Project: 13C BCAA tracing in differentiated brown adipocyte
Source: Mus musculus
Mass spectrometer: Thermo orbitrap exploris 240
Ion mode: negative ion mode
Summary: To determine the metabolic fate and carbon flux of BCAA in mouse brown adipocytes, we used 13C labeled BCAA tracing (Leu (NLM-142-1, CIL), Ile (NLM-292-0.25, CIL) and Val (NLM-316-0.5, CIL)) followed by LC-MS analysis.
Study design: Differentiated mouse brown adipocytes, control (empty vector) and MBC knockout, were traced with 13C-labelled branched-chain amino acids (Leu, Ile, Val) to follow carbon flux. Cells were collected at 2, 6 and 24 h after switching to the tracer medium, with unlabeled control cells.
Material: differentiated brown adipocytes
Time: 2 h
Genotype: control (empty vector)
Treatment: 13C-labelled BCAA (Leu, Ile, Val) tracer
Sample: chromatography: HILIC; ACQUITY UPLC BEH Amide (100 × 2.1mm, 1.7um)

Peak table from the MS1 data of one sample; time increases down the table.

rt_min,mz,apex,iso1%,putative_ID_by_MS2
0.31,202.0788,8.1e6,14,
0.53,255.2330,1.9e7,17,
0.53,283.2644,1.5e7,20,
0.53,146.9660,3.0e6,-,
0.54,473.2825,4.8e6,30,
0.54,351.2203,3.7e6,15,
0.54,265.1480,3.4e6,12,
0.54,155.0018,3.1e6,3,C3H7O5S-
0.54,379.2517,2.9e6,19,
0.54,279.1637,2.6e6,12,
0.54,116.9286,2.2e6,-,
0.54,89.0244,1.6e6,-,C3H5O3-
0.54,227.9973,1.4e6,10,
0.54,397.2262,1.3e6,17,
0.54,465.3043,1.2e6,25,
0.54,250.1449,5.7e6,16,
0.54,141.0170,5.0e6,-,
0.54,485.2825,2.8e6,32,
0.54,204.9464,2.0e6,9,C7H3Cl2O3-
0.54,339.1993,2.4e7,21,
0.55,325.1844,6.8e7,19,
0.55,407.1870,1.7e6,16,
0.55,375.1726,1.5e6,25,
0.56,311.1688,6.0e7,19,C17H27O3S-
0.56,281.0596,1.8e6,28,
0.56,272.1195,1.7e6,25,
0.58,297.1532,3.0e7,17,
0.58,287.1431,1.9e6,27,
0.59,280.1351,1.5e6,-,
0.61,339.2325,4.0e7,24,
0.61,273.1273,2.4e7,26,
0.61,165.0409,9.9e6,-,
0.61,777.4085,6.3e6,40,
0.61,761.4135,6.0e6,43,
0.61,242.0130,5.7e6,10,C9H8NO5S-
0.61,359.0624,5.4e6,13,
0.61,155.0018,2.7e6,-,C3H7O5S-
0.61,734.3946,2.6e6,-,
0.61,112.9857,2.6e6,-,
0.61,758.4390,2.2e6,-,
0.61,750.3894,2.2e6,50,
0.61,274.1252,2.2e6,-,
0.61,203.0021,1.3e6,-,
0.61,447.0639,1.3e6,-,
0.62,313.0787,1.4e7,-,
0.62,205.1598,1.1e7,15,
0.62,367.2123,6.4e6,-,
0.62,314.0777,2.4e6,12,
0.62,497.0767,2.0e6,28,
0.62,315.0756,2.0e6,-,
0.62,373.0449,1.7e6,28,
0.62,433.0664,1.3e6,-,
0.63,202.0788,2.6e8,14,
0.63,170.9855,1.5e8,-,
0.63,172.9825,5.0e7,8,
0.63,223.0284,5.7e6,6,
0.63,355.2275,5.0e6,27,C23H31O3-
0.63,267.1392,4.5e6,-,C18H19O2-
0.63,211.1129,4.4e6,-,
0.63,240.0593,3.9e6,8,
0.63,423.0577,3.3e6,-,
0.63,112.9881,3.2e6,16,
0.63,211.1340,2.2e6,13,
0.65,434.2660,6.8e7,24,
0.65,374.2445,4.6e7,21,
0.65,239.0598,2.8e7,6,
0.65,437.2405,2.7e7,21,
0.65,158.0612,1.1e7,10,Indole-3-acetaldehyde; C10H9NO [M-H]-
0.65,410.2215,7.1e6,-,
0.65,481.2021,5.7e6,33,
0.65,359.0472,2.0e6,-,
0.66,259.1116,2.2e6,-,
0.68,146.9660,6.1e6,-,
0.68,119.9762,3.5e6,-,C2H2NO3S-
0.69,473.2181,4.0e7,29,
0.69,239.1290,2.4e7,-,C13H19O4-
0.69,165.0409,1.7e7,4,
0.69,449.1740,4.3e6,-,
0.69,166.0405,1.7e6,-,
0.71,185.1547,5.7e6,-,
0.71,151.0401,4.9e6,-,
0.71,135.0452,4.1e6,-,
0.71,121.0296,2.7e6,-,
0.71,196.0252,1.6e6,-,
0.72,255.2330,1.5e8,17,
0.72,283.2644,5.5e7,18,
0.72,171.1391,3.9e7,-,
0.72,281.2488,3.1e7,19,
0.72,253.2175,1.8e7,-,C16H29O2-
0.72,487.3278,1.3e7,-,
0.72,293.1761,9.9e6,20,
0.72,490.3023,9.8e6,-,
0.72,199.1705,9.8e6,-,
0.72,241.2174,6.0e6,16,
0.72,351.2201,5.9e6,16,
0.72,337.2363,2.8e6,20,
0.72,269.2487,2.6e6,-,
0.72,213.1860,2.5e6,-,
0.72,379.2519,2.4e6,-,
0.72,228.2051,2.3e6,-,
0.72,80.9652,2.0e6,-,
0.72,239.2018,1.6e6,-,
0.72,309.1711,1.5e6,-,
0.72,277.1809,1.3e6,-,
0.72,155.9774,1.2e6,-,
0.74,110.9758,2.2e6,-,
0.74,356.1711,1.9e6,17,C17H26NO7-
0.74,201.0257,1.9e6,14,
0.74,217.0031,1.5e6,-,
0.75,211.9466,2.0e6,-,
0.75,210.9499,1.9e6,17,
0.75,182.0459,1.6e6,-,
0.75,231.9436,1.4e6,-,
0.76,157.1234,8.6e6,10,
0.76,202.9673,7.3e6,8,C8H5Cl2O2-
0.79,129.0558,5.5e6,-,
0.79,204.9812,1.6e6,8,
0.82,119.9762,1.7e6,-,C2H2NO3S-
0.83,135.0759,1.5e8,0,
0.83,129.0558,1.1e7,-,
0.83,134.0727,8.6e6,-,
0.85,217.0790,2.6e6,3,
0.85,220.0535,1.8e6,-,
0.85,189.9549,1.2e6,-,
0.86,255.2331,1.0e7,-,
0.88,293.1412,2.0e6,-,
0.88,135.0725,1.8e6,-,
0.88,137.0801,1.2e6,-,
0.89,129.0559,1.4e7,-,
0.89,134.0727,1.1e7,-,
0.89,146.9660,3.7e6,-,
0.89,119.9762,1.4e6,4,C2H2NO3S-
0.91,144.9617,3.4e6,-,
0.91,227.2018,1.5e6,15,
0.92,115.0038,1.6e6,3,C4H3O4-
0.94,122.9758,5.4e6,-,C2H3O4S-
0.94,199.1705,2.3e6,-,
0.94,112.9878,1.7e6,-,
0.95,135.0759,2.1e8,0,
0.97,202.0827,3.4e6,-,
0.98,135.0790,1.9e6,-,
0.98,171.1391,1.6e6,8,
0.99,347.0163,1.9e6,10,
1.02,135.0759,1.6e8,0,
1.02,157.1234,4.1e6,12,
1.02,112.9881,1.5e6,15,
1.07,188.9516,1.7e8,-,C7H3Cl2O2-
1.07,190.9487,1.1e8,-,
1.07,144.9618,1.3e7,7,
1.07,134.0727,5.2e6,-,
1.07,400.8922,3.4e6,-,
1.07,129.0195,1.4e6,-,C5H5O4-
1.08,202.0788,2.2e8,14,
1.08,122.9759,1.5e7,-,C2H3O4S-
1.08,157.1234,2.6e6,-,C9H17O2-
1.08,193.9491,1.4e6,6,
1.11,378.9102,2.4e6,-,
1.11,188.9461,1.5e6,-,
1.13,203.0822,3.1e7,-,
1.13,402.8892,4.7e6,17,
1.13,380.9072,3.5e6,14,
1.14,188.9516,1.9e8,8,C7H3Cl2O2-
1.14,192.9457,2.1e7,7,
1.14,144.9618,1.5e7,-,
1.14,146.9589,9.4e6,7,
1.14,120.0569,8.3e6,-,
1.14,202.0850,1.8e6,-,
1.16,122.9759,1.5e7,-,C2H3O4S-
1.16,115.0401,1.4e6,-,
1.17,235.0824,2.4e6,9,C9H15O7-
1.17,188.9561,1.6e6,-,
1.18,209.9491,2.2e6,-,
1.18,119.0536,1.3e6,-,
1.18,272.9519,1.2e6,-,
1.20,80.9169,9.4e6,-,
1.20,78.9189,8.6e6,-,
1.21,120.0569,5.1e7,0,
1.21,122.9758,1.7e7,-,C2H3O4S-
1.21,129.0558,7.7e6,-,C6H9O3-
1.23,78.9189,7.0e6,-,
1.26,80.9169,4.1e6,-,
1.26,119.0536,2.1e6,-,
1.26,293.1761,1.4e6,17,C17H25O4-
1.26,202.0736,1.2e6,-,
1.27,120.0570,5.4e7,0,
1.29,135.0787,1.2e6,-,
1.30,120.0569,5.6e7,0,
1.30,122.9758,2.0e7,-,C2H3O4S-
1.30,129.0558,1.1e7,7,C6H9O3-
1.30,80.9168,2.4e6,-,
1.30,135.0793,1.3e6,-,
1.32,204.9643,2.0e6,9,
1.33,135.0759,1.6e8,-,
1.33,134.0726,8.4e6,-,
1.33,276.1454,6.1e6,14,
1.33,209.9491,1.9e6,-,
1.33,217.0790,1.5e6,-,
1.33,155.0018,1.4e6,-,
1.34,202.9673,3.4e6,-,
1.36,146.9660,3.4e6,-,
1.37,209.9491,1.8e6,-,
1.40,122.9758,2.2e7,2,C2H3O4S-
1.40,204.9643,2.1e6,-,
1.42,223.0824,9.4e6,9,C8H15O7-
1.42,144.9618,5.0e6,-,
1.43,120.0569,5.1e7,-,
1.43,141.0170,1.7e6,-,
1.43,89.0244,1.3e6,-,C3H5O3-
1.45,135.0759,2.7e7,-,
1.46,146.9588,4.5e6,-,
1.47,146.9660,3.4e6,-,
1.49,122.9758,2.0e7,-,C2H3O4S-
1.49,119.0536,2.4e6,-,
1.52,120.0569,6.0e7,-,
1.52,122.9759,1.8e7,-,C2H3O4S-
1.52,115.0402,5.5e6,-,C5H7O3-
1.52,207.9534,1.6e6,-,
1.55,378.9102,1.5e6,-,
1.55,193.9491,1.3e6,-,
1.56,146.9589,7.1e6,-,
1.58,144.9618,1.1e7,-,
1.58,146.9660,3.1e6,-,
1.58,188.9472,1.4e6,-,
1.58,148.9559,1.2e6,-,
1.59,400.8922,2.9e6,-,
1.59,273.9294,2.2e6,9,
1.60,144.9619,1.1e7,-,
1.60,402.8893,3.7e6,17,
1.60,209.9491,1.6e6,-,
1.63,275.9264,1.3e6,-,
1.63,155.0018,1.2e6,-,
1.65,202.0788,1.8e8,-,
1.65,170.9970,6.2e6,3,C3H7O6S-
1.65,119.0536,2.4e6,-,
1.65,380.9073,2.1e6,-,
1.66,188.9516,1.4e8,-,C7H3Cl2O2-
1.66,190.9487,9.4e7,8,
1.66,193.9491,1.3e6,-,
1.69,366.9990,2.1e6,16,
1.71,120.0569,5.8e7,-,
1.74,146.9660,3.2e6,-,
1.74,270.9548,2.0e6,-,
1.75,122.9758,1.6e7,-,C2H3O4S-
1.75,133.0507,1.5e6,7,
1.81,166.0510,3.1e6,-,Pyridoxal; C8H9NO3 [M-H]-
1.81,141.0170,2.8e6,-,
1.81,155.0018,1.6e6,-,
1.81,89.0244,1.4e6,-,C3H5O3-
1.81,87.0088,1.3e6,-,C3H3O3-
1.85,155.0018,1.6e6,-,
1.87,146.9660,3.0e6,-,
1.94,141.0170,3.2e6,-,
1.94,111.0200,1.9e6,-,
1.94,87.0088,1.7e6,-,C3H3O3-
1.94,155.0018,1.7e6,-,
1.94,131.0350,1.7e6,-,
1.94,165.0557,1.5e6,9,
1.96,151.0612,7.7e6,-,
1.96,172.9579,2.4e6,-,
1.97,213.0172,2.2e6,7,
1.97,193.0718,1.5e6,9,C7H13O6-
1.98,166.0510,3.6e6,9,Pyridoxal; C8H9NO3 [M-H]-
1.98,232.9248,2.1e6,-,
1.98,135.0759,1.7e6,-,
2.00,122.9758,1.4e7,-,C2H3O4S-
2.00,172.9579,7.7e6,-,
2.00,91.0401,3.4e6,-,C3H7O3-
2.00,356.1030,3.0e6,15,
2.00,87.0088,2.5e6,-,C3H3O3-
2.00,301.1043,2.3e6,13,C12H17N2O7-
2.00,155.0018,2.0e6,-,
2.00,210.9736,1.9e6,4,
2.00,157.0870,1.6e6,11,C8H13O3-
2.00,135.0452,1.5e6,8,
2.00,154.9474,1.3e6,-,
2.00,179.0350,1.2e6,-,
2.00,267.1087,1.2e6,10,C10H19O8-
2.01,241.0831,3.4e6,10,C10H13N2O5-
2.01,113.0245,3.2e6,-,
2.01,188.9516,2.7e6,-,C7H3Cl2O2-
2.01,190.9487,1.8e6,-,
2.01,149.0456,1.6e6,-,
2.01,193.0538,1.2e6,-,
2.03,131.0351,3.1e6,7,
2.03,177.0405,2.2e6,-,
2.03,283.2644,1.6e6,19,
2.04,191.0733,1.2e7,6,
2.04,111.0201,6.3e6,5,
2.04,89.0244,4.9e6,-,C3H5O3-
2.04,190.0770,3.1e6,6,
2.06,155.0018,2.3e6,4,
2.06,193.0538,1.5e6,19,
2.07,151.0612,4.9e7,6,
2.09,111.0201,6.1e6,-,
2.09,89.0244,5.8e6,4,C3H5O3-
2.09,91.0401,5.5e6,3,C3H7O3-
2.09,132.9963,1.7e6,-,C4H5O3S-
2.10,122.9759,1.3e7,-,C2H3O4S-
2.10,225.0437,4.3e6,7,C7H13O6S-
2.10,87.0088,2.5e6,-,C3H3O3-
2.10,71.0139,1.4e6,-,
2.12,75.0088,1.5e6,-,
2.13,89.0244,5.9e6,4,C3H5O3-
2.13,193.0538,1.7e6,-,C7H13O4S-
2.13,179.0350,1.6e6,-,
2.14,121.0296,4.3e6,-,C7H5O2-
2.16,112.9857,1.9e6,7,
2.16,254.9612,1.6e6,-,
2.17,172.9579,6.7e6,-,
2.17,255.2331,2.7e6,-,
2.17,170.9969,2.6e6,-,C3H7O6S-
2.20,179.0350,1.7e6,10,
2.23,121.0296,6.7e6,8,
2.23,213.0172,2.2e6,7,
2.24,227.0674,1.8e6,11,
2.25,170.9969,4.5e7,3,C3H7O6S-
2.25,121.0297,6.6e6,8,
2.39,121.0296,6.4e6,-,
2.42,122.9758,5.9e6,-,C2H3O4S-
2.45,183.0437,2.3e6,2,
2.45,155.0018,1.8e6,-,
2.47,180.0336,1.4e6,7,
2.49,87.0088,1.2e7,-,
2.52,112.9880,1.3e6,-,
2.53,87.0088,4.9e7,-,
2.54,146.9660,2.1e6,-,
2.56,87.0087,9.7e7,-,
2.60,87.0087,1.8e8,0,
2.60,146.9660,2.3e6,-,
2.62,87.0088,1.8e8,0,
2.62,88.0121,6.9e6,13,
2.62,155.0018,1.4e6,-,
2.62,112.9881,1.3e6,-,
2.63,197.0069,5.5e6,8,
2.64,202.0788,9.7e7,0,
2.64,203.0822,1.4e7,-,
2.64,171.9864,1.4e6,-,
2.66,87.0087,1.7e8,4,
2.67,137.9867,8.6e6,2,
2.70,183.0439,1.2e6,-,
2.73,183.0437,1.3e6,-,
2.75,87.0087,1.3e8,-,
2.76,137.9867,8.1e6,-,
2.78,155.0018,1.8e6,-,
2.83,88.0121,4.9e6,-,
2.85,87.0088,1.2e8,0,C3H3O3-
2.85,265.0567,2.0e6,-,
2.85,169.0119,1.6e6,-,
2.86,87.0087,1.1e8,0,C3H3O3-
2.93,333.0918,2.5e6,15,C16H17N2O4S-
2.97,255.1087,1.2e7,10,C9H19O8-
2.97,231.0642,1.5e6,8,
2.98,197.0317,2.2e6,7,C6H5N4O4-
3.01,141.0170,3.8e6,5,
3.03,155.0018,2.4e6,-,C3H7O5S-
3.04,163.0612,4.2e6,7,C6H11O5-
3.04,141.0172,3.7e6,5,
3.05,195.0875,3.7e6,8,C7H15O6-
3.09,87.0088,9.8e6,-,
3.09,307.1124,3.3e6,16,
3.12,155.0018,2.6e6,-,C3H7O5S-
3.15,151.0613,3.8e6,-,
3.16,124.9915,1.6e6,3,C2H5O4S-
3.16,217.0031,1.3e6,7,
3.18,146.9660,2.4e6,-,
3.19,111.0201,1.4e6,-,
3.23,119.9470,1.2e6,-,
3.24,209.9491,7.8e6,13,
3.26,213.0172,4.5e6,6,C6H10ClO6-
3.27,94.9251,2.6e6,-,
3.27,182.9301,2.0e6,12,
3.27,199.0380,1.9e6,7,
3.29,92.9280,3.7e6,-,
3.31,306.0581,1.7e6,12,
3.33,243.0623,1.6e6,11,
3.33,140.9759,1.2e6,-,
3.34,279.0390,2.3e7,10,
3.38,343.0884,8.2e6,16,
3.38,307.1124,7.3e6,16,C15H19N2O3S-
3.38,201.0537,5.1e6,7,
3.39,195.9762,1.2e6,-,
3.42,140.9759,1.7e6,-,
3.42,142.9730,1.7e6,-,
3.43,70.9461,1.6e6,-,
3.43,72.9431,1.3e6,-,
3.53,89.0244,1.7e6,-,C3H5O3-
3.54,302.0664,3.4e6,11,
3.57,307.1124,5.7e6,16,
3.57,343.0884,4.5e6,15,
3.61,112.9857,4.4e6,-,
3.61,98.0248,3.6e6,-,
3.63,89.0244,2.8e6,3,C3H5O3-
3.65,112.9857,5.5e6,2,
3.67,89.0244,3.2e6,3,C3H5O3-
3.67,196.0286,1.5e6,-,C5H10NO5S-
3.68,213.0172,8.5e6,6,
3.68,209.9491,7.2e6,-,
3.68,152.0024,3.4e6,-,C3H6NO4S-
3.68,182.9301,2.3e6,13,
3.68,134.0473,1.6e6,-,C5H4N5-
